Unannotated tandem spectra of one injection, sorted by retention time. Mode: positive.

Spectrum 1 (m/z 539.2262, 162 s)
ms2 = {126.0603: 1.00, 301.1558: 0.56, 204.0926: 0.51, 138.0605: 0.42, 227.1071: 0.36, 324.1231: 0.32, 84.0508: 0.25, 199.1107: 0.23, 212.1064: 0.19, 310.1418: 0.19}

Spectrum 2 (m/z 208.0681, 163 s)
ms2 = {162.0593: 1.00, 144.0489: 0.27, 134.0647: 0.18, 116.0540: 0.13, 163.0622: 0.07, 148.0437: 0.05, 92.0546: 0.02, 145.0521: 0.02, 106.0694: 0.02, 89.0441: 0.01}

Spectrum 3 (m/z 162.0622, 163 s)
ms2 = {116.0542: 1.00, 162.0595: 0.78, 144.0496: 0.74, 134.0652: 0.51, 89.0438: 0.38, 133.0574: 0.14, 117.0590: 0.13, 107.0548: 0.09, 77.0453: 0.08, 145.0547: 0.07}

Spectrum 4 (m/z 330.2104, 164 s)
ms2 = {162.0592: 1.00, 282.0323: 0.46, 264.0221: 0.22, 229.1581: 0.20, 208.0631: 0.17, 256.0529: 0.13, 220.0327: 0.11, 238.0422: 0.11, 110.0744: 0.11, 84.0861: 0.10}

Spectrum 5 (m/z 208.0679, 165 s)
ms2 = {162.0594: 1.00, 144.0491: 0.25, 134.0647: 0.18, 116.0542: 0.14, 148.0435: 0.07, 163.0625: 0.06, 92.0546: 0.02, 145.0526: 0.02, 107.0538: 0.01, 106.0703: 0.01}

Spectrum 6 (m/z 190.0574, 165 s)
ms2 = {162.0594: 1.00, 144.0486: 0.55, 116.0543: 0.49, 134.0647: 0.33, 148.0431: 0.11, 163.0631: 0.08, 89.0446: 0.05, 106.0697: 0.05, 145.0509: 0.05, 107.0536: 0.05}

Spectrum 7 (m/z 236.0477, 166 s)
ms2 = {162.0596: 1.00, 161.0516: 0.36, 133.0568: 0.22, 178.0540: 0.19, 163.0619: 0.16, 144.0500: 0.11, 210.0481: 0.11, 134.0667: 0.10, 208.0634: 0.10, 84.0865: 0.09}

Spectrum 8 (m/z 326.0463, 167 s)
ms2 = {233.0404: 1.00, 279.9996: 0.86, 246.0479: 0.75, 261.0354: 0.66, 308.0296: 0.50, 295.0225: 0.45, 264.0024: 0.32, 260.0273: 0.31, 279.0263: 0.26, 232.0324: 0.25}

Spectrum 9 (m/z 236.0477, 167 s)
ms2 = {162.0596: 1.00, 161.0513: 0.31, 144.0499: 0.23, 220.0332: 0.19, 133.0569: 0.14, 210.0452: 0.13, 163.0639: 0.12, 164.0731: 0.12, 110.0742: 0.12, 134.0662: 0.12}

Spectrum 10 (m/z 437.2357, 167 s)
ms2 = {230.0464: 1.00, 162.0597: 0.29, 282.0323: 0.16, 208.0631: 0.13, 231.0496: 0.12, 175.1235: 0.07, 264.0220: 0.05, 163.0637: 0.05, 403.2321: 0.04, 290.1479: 0.04}

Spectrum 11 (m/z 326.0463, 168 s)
ms2 = {233.0396: 1.00, 279.9988: 0.95, 261.0342: 0.72, 246.0474: 0.62, 308.0300: 0.61, 295.0220: 0.42, 260.0262: 0.29, 264.0043: 0.28, 265.0107: 0.27, 279.0272: 0.21}

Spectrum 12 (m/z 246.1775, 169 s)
ms2 = {162.0591: 1.00, 238.0424: 0.21, 85.0334: 0.19, 163.0634: 0.18, 210.0470: 0.15, 220.0305: 0.15, 144.0490: 0.13, 228.0581: 0.13, 236.0262: 0.10, 134.0655: 0.08}

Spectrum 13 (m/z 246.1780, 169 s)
ms2 = {162.0592: 1.00, 85.0341: 0.26, 210.0486: 0.20, 238.0419: 0.19, 220.0323: 0.17, 144.0487: 0.15, 86.1023: 0.13, 228.0582: 0.12, 163.0627: 0.11, 202.0213: 0.09}

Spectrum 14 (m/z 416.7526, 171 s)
ms2 = {162.0591: 1.00, 161.0964: 0.66, 183.1534: 0.51, 116.0758: 0.44, 208.0655: 0.34, 147.1173: 0.33, 211.1492: 0.32, 229.1589: 0.27, 246.1842: 0.25, 70.0716: 0.24}

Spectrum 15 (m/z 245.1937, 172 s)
ms2 = {86.1014: 1.00, 85.0352: 0.45, 162.0610: 0.21, 175.1216: 0.20, 84.0858: 0.19, 120.0865: 0.16, 72.0853: 0.14, 130.0927: 0.13, 116.0757: 0.12, 155.1236: 0.12}

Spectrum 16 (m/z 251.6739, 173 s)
ms2 = {86.1017: 1.00, 84.0866: 0.79, 130.0908: 0.77, 137.0634: 0.34, 147.1167: 0.27, 215.1430: 0.26, 84.0498: 0.26, 110.0756: 0.23, 102.0598: 0.22, 170.1243: 0.19}

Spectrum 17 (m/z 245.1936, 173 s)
ms2 = {86.1023: 1.00, 175.1232: 0.20, 85.0341: 0.20, 70.0723: 0.16, 84.0870: 0.14, 123.1211: 0.11, 69.0768: 0.10, 72.0859: 0.09, 102.0974: 0.09, 156.0826: 0.09}

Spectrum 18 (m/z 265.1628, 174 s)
ms2 = {120.0857: 1.00, 177.0601: 0.32, 145.0319: 0.28, 116.0755: 0.19, 72.0866: 0.14, 221.0615: 0.10, 149.0640: 0.10, 103.0599: 0.09, 121.0891: 0.08, 86.1027: 0.07}

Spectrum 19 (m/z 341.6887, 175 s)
ms2 = {110.0768: 1.00, 86.1018: 0.26, 147.0592: 0.14, 324.1362: 0.10, 156.0806: 0.10, 249.1016: 0.10, 252.1109: 0.10, 162.0579: 0.10, 306.1218: 0.10, 267.1078: 0.09}

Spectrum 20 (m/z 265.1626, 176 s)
ms2 = {120.0858: 1.00, 72.0870: 0.14, 116.0760: 0.14, 103.0592: 0.09, 121.0890: 0.09, 221.0589: 0.08, 177.0624: 0.07, 145.0335: 0.06, 247.0727: 0.06, 70.0716: 0.05}

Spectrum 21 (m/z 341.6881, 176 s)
ms2 = {110.0761: 1.00, 86.1016: 0.34, 162.0598: 0.27, 84.0863: 0.15, 267.1123: 0.14, 70.0726: 0.14, 136.0783: 0.13, 120.0878: 0.13, 147.1174: 0.12, 295.0976: 0.12}

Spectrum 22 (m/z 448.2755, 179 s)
ms2 = {157.1390: 1.00, 251.1417: 0.56, 86.1022: 0.48, 244.1682: 0.43, 185.1323: 0.32, 199.1115: 0.28, 147.1174: 0.25, 171.1192: 0.24, 169.1028: 0.23, 442.2665: 0.21}

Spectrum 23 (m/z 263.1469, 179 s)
ms2 = {120.0854: 1.00, 116.0747: 0.21, 103.0593: 0.11, 121.0898: 0.08, 70.0705: 0.06, 86.1009: 0.03, 110.0747: 0.03, 186.0577: 0.03, 72.0871: 0.03, 130.0704: 0.03}

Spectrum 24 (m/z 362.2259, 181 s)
ms2 = {137.1004: 1.00, 239.1317: 0.99, 165.0951: 0.91, 95.0904: 0.85, 85.0344: 0.68, 139.0797: 0.42, 155.1121: 0.31, 144.1068: 0.30, 109.1062: 0.29, 201.1248: 0.27}

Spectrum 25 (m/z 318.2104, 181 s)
ms2 = {159.1173: 1.00, 102.0969: 0.33, 72.0871: 0.17, 114.0966: 0.15, 86.1024: 0.11, 123.1218: 0.10, 84.0860: 0.08, 110.0770: 0.08, 277.1307: 0.07, 173.1327: 0.07}

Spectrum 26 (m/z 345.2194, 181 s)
ms2 = {330.1219: 1.00, 86.1020: 0.99, 132.0499: 0.94, 186.1275: 0.73, 127.0915: 0.52, 141.1087: 0.51, 152.0754: 0.47, 203.1068: 0.47, 244.1111: 0.42, 158.0934: 0.36}

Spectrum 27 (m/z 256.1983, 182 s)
ms2 = {238.1835: 1.00, 220.1728: 0.62, 239.1871: 0.11, 108.0855: 0.07, 94.0707: 0.07, 110.0744: 0.06, 122.0998: 0.06, 221.1790: 0.05, 96.0865: 0.05, 84.0865: 0.05}

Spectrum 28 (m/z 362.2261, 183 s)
ms2 = {165.0957: 1.00, 239.1315: 0.89, 137.1006: 0.79, 85.0342: 0.71, 95.0910: 0.69, 139.0801: 0.46, 109.1064: 0.40, 155.1112: 0.33, 183.1060: 0.30, 144.1055: 0.30}

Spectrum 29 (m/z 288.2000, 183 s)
ms2 = {129.1070: 1.00, 110.0761: 0.37, 72.0868: 0.34, 86.1027: 0.23, 170.1003: 0.22, 84.0864: 0.19, 132.1064: 0.14, 156.0829: 0.11, 143.1218: 0.09, 130.0917: 0.08}

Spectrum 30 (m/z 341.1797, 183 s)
ms2 = {297.1478: 1.00, 166.0540: 0.85, 108.0494: 0.80, 126.0600: 0.67, 162.0586: 0.60, 341.1764: 0.54, 138.0594: 0.41, 86.1010: 0.34, 110.0759: 0.33, 251.1435: 0.23}

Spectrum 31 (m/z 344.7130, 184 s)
ms2 = {86.1020: 1.00, 187.1126: 0.69, 203.1071: 0.44, 140.0753: 0.43, 72.0869: 0.36, 215.1177: 0.35, 175.1212: 0.35, 246.0475: 0.35, 141.1063: 0.34, 212.0954: 0.32}

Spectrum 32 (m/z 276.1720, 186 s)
ms2 = {120.0855: 1.00, 84.0864: 0.30, 177.1067: 0.23, 130.0905: 0.22, 147.1177: 0.20, 86.1029: 0.18, 110.0764: 0.16, 121.0878: 0.08, 105.0756: 0.08, 238.0406: 0.08}

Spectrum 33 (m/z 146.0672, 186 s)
ms2 = {128.0544: 1.00, 146.0641: 0.38, 129.0507: 0.28, 91.0586: 0.11, 105.0500: 0.09, 117.0615: 0.07, 118.0691: 0.07, 130.0486: 0.05}

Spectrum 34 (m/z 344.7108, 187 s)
ms2 = {246.0472: 1.00, 258.0472: 0.80, 306.0511: 0.70, 247.0555: 0.64, 294.0512: 0.60, 86.1018: 0.46, 291.0276: 0.42, 201.1288: 0.35, 247.1323: 0.25, 232.0323: 0.23}

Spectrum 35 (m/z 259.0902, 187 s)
ms2 = {232.0750: 1.00, 188.0864: 0.99, 214.0650: 0.82, 170.0760: 0.34, 120.0848: 0.17, 215.0652: 0.14, 216.0794: 0.13, 233.0775: 0.10, 158.0750: 0.10, 146.0648: 0.09}

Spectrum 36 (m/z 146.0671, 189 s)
ms2 = {128.0543: 1.00, 146.0646: 0.35, 129.0518: 0.29, 117.0630: 0.12, 91.0594: 0.12, 105.0494: 0.07, 95.0543: 0.05, 118.0695: 0.05, 101.0428: 0.04, 130.0455: 0.04}

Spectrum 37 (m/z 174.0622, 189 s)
ms2 = {128.0544: 1.00, 146.0647: 0.81, 132.0492: 0.46, 129.0541: 0.12, 104.0552: 0.07, 118.0712: 0.07, 105.0498: 0.06, 117.0633: 0.06, 91.0594: 0.06, 147.0669: 0.04}

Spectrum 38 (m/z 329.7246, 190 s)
ms2 = {86.1023: 1.00, 143.1225: 0.69, 175.1226: 0.68, 215.1427: 0.59, 136.0801: 0.54, 70.0716: 0.54, 72.0866: 0.51, 229.1580: 0.49, 173.1327: 0.49, 169.1372: 0.38}

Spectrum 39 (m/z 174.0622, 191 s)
ms2 = {128.0544: 1.00, 146.0649: 0.66, 132.0499: 0.27, 129.0553: 0.14, 104.0541: 0.11, 91.0606: 0.09, 147.0671: 0.08, 118.0699: 0.08, 105.0501: 0.06, 117.0639: 0.05}

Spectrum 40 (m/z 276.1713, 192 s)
ms2 = {120.0853: 1.00, 84.0873: 0.18, 130.0905: 0.16, 86.1020: 0.16, 147.1178: 0.15, 177.1066: 0.11, 135.0852: 0.11, 121.0890: 0.09, 129.1065: 0.07, 110.0760: 0.06}

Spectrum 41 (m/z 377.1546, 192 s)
ms2 = {243.0910: 1.00, 172.0912: 0.16, 244.0938: 0.13, 216.0799: 0.11, 200.0856: 0.05, 359.1361: 0.05, 198.0702: 0.04, 173.0938: 0.02, 136.0816: 0.02, 190.1007: 0.02}

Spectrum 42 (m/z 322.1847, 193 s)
ms2 = {120.0856: 1.00, 166.0905: 0.74, 72.0868: 0.23, 177.1078: 0.21, 223.1119: 0.20, 86.1026: 0.08, 129.1075: 0.08, 110.0760: 0.08, 191.0834: 0.07, 167.0955: 0.07}

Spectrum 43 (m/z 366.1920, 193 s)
ms2 = {110.0762: 1.00, 136.0806: 0.75, 279.1370: 0.31, 173.1325: 0.29, 172.1190: 0.24, 104.0581: 0.17, 181.1121: 0.16, 322.1903: 0.16, 209.1074: 0.16, 159.0968: 0.16}

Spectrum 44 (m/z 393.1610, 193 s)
ms2 = {279.1374: 1.00, 216.0922: 0.86, 300.1117: 0.48, 240.0919: 0.46, 86.1019: 0.30, 70.0721: 0.27, 217.0944: 0.21, 185.1691: 0.20, 246.1008: 0.20, 136.0817: 0.18}

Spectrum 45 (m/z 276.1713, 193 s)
ms2 = {120.0848: 1.00, 84.0864: 0.14, 110.0755: 0.12, 103.0585: 0.12, 147.1166: 0.10, 177.1066: 0.10, 130.0911: 0.10, 86.1031: 0.10, 121.0884: 0.06, 184.0808: 0.06}

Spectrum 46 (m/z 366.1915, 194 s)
ms2 = {110.0762: 1.00, 159.0959: 0.35, 136.0826: 0.34, 279.1380: 0.28, 173.1327: 0.26, 172.1205: 0.24, 86.1022: 0.15, 181.1131: 0.14, 217.1409: 0.14, 104.0575: 0.14}

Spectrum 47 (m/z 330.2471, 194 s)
ms2 = {86.1024: 1.00, 185.1683: 0.50, 72.0874: 0.41, 268.1311: 0.22, 231.1735: 0.22, 151.0549: 0.12, 120.0853: 0.09, 136.0799: 0.07, 213.1648: 0.07, 110.0766: 0.07}

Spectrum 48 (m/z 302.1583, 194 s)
ms2 = {159.0964: 1.00, 132.0849: 0.34, 170.0643: 0.17, 130.0696: 0.12, 160.0989: 0.11, 144.0857: 0.08, 116.0759: 0.07, 142.0682: 0.06, 114.0605: 0.06, 285.1255: 0.05}

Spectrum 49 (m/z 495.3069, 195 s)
ms2 = {466.2724: 1.00, 478.2727: 0.44, 421.2143: 0.36, 155.1222: 0.34, 467.2741: 0.31, 452.2568: 0.31, 112.1171: 0.22, 225.0943: 0.21, 223.1594: 0.17, 129.1437: 0.16}

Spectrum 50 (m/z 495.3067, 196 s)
ms2 = {466.2717: 1.00, 478.2733: 0.48, 155.1225: 0.44, 421.2143: 0.39, 467.2750: 0.35, 225.0951: 0.34, 112.1170: 0.33, 452.2567: 0.31, 223.1589: 0.26, 110.0764: 0.25}

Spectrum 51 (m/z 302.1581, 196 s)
ms2 = {159.0963: 1.00, 132.0853: 0.35, 170.0646: 0.12, 130.0697: 0.12, 160.0989: 0.11, 144.0855: 0.09, 114.0597: 0.07, 142.0708: 0.07, 116.0742: 0.04, 70.0719: 0.04}

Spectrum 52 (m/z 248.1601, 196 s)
ms2 = {225.0942: 1.00, 155.1234: 0.53, 107.0539: 0.30, 112.1166: 0.22, 119.0538: 0.16, 84.0859: 0.16, 120.0614: 0.15, 131.0545: 0.15, 113.0755: 0.14, 210.0699: 0.13}

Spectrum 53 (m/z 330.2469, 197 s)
ms2 = {171.1538: 1.00, 72.0869: 0.86, 86.1026: 0.43, 110.0763: 0.35, 231.1760: 0.31, 173.1347: 0.25, 156.0802: 0.20, 136.0805: 0.18, 185.1692: 0.18, 132.1056: 0.18}

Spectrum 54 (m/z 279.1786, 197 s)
ms2 = {86.1022: 1.00, 120.0861: 0.68, 166.0905: 0.11, 69.0768: 0.09, 167.1099: 0.06, 191.0748: 0.05, 103.0592: 0.05, 121.0889: 0.05, 130.0707: 0.05, 132.0863: 0.05}

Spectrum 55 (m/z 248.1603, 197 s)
ms2 = {225.0945: 1.00, 155.1228: 0.55, 107.0544: 0.43, 112.1171: 0.32, 226.0969: 0.18, 84.0864: 0.16, 210.0714: 0.15, 110.0755: 0.14, 131.0527: 0.12, 179.0906: 0.12}

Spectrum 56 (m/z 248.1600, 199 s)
ms2 = {225.0946: 1.00, 155.1223: 0.59, 112.1167: 0.30, 107.0542: 0.22, 210.0714: 0.18, 84.0865: 0.18, 113.0762: 0.15, 226.0987: 0.14, 131.0542: 0.12, 91.0590: 0.11}

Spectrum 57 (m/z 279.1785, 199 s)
ms2 = {86.1026: 1.00, 120.0857: 0.79, 107.0550: 0.18, 191.0769: 0.17, 103.0574: 0.10, 136.0855: 0.10, 149.0273: 0.09, 159.0986: 0.09, 166.0925: 0.09, 193.0482: 0.09}

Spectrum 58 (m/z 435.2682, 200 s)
ms2 = {133.0912: 1.00, 89.0658: 0.73, 86.1030: 0.52, 187.1488: 0.35, 185.1699: 0.28, 136.0798: 0.27, 110.0777: 0.26, 215.1437: 0.25, 177.1143: 0.25, 120.0848: 0.24}

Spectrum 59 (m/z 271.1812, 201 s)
ms2 = {107.0545: 1.00, 155.1221: 0.50, 150.0718: 0.49, 112.1174: 0.40, 191.0748: 0.38, 165.0952: 0.25, 163.0797: 0.22, 84.0863: 0.19, 135.0488: 0.16, 206.1216: 0.12}

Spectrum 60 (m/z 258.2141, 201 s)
ms2 = {240.1995: 1.00, 222.1892: 0.38, 241.2012: 0.11, 223.1922: 0.06, 81.0760: 0.04, 70.0717: 0.04, 110.0771: 0.03, 95.0904: 0.03, 130.0706: 0.03, 120.0855: 0.03}

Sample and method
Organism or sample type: Mus musculus
Instrument: impact
Sample: treatment: Trypanosoma cruzi infection (CL+Luc); health: Chagas disease (infected); time: day 21 post-infection; infection phase: post; material: feces; extract: 50% methanol; latitude and longitude as deposited: 32.84 N, 117.26 W; method: LC-MS C18 positive ESI, maXis Impact
MassIVE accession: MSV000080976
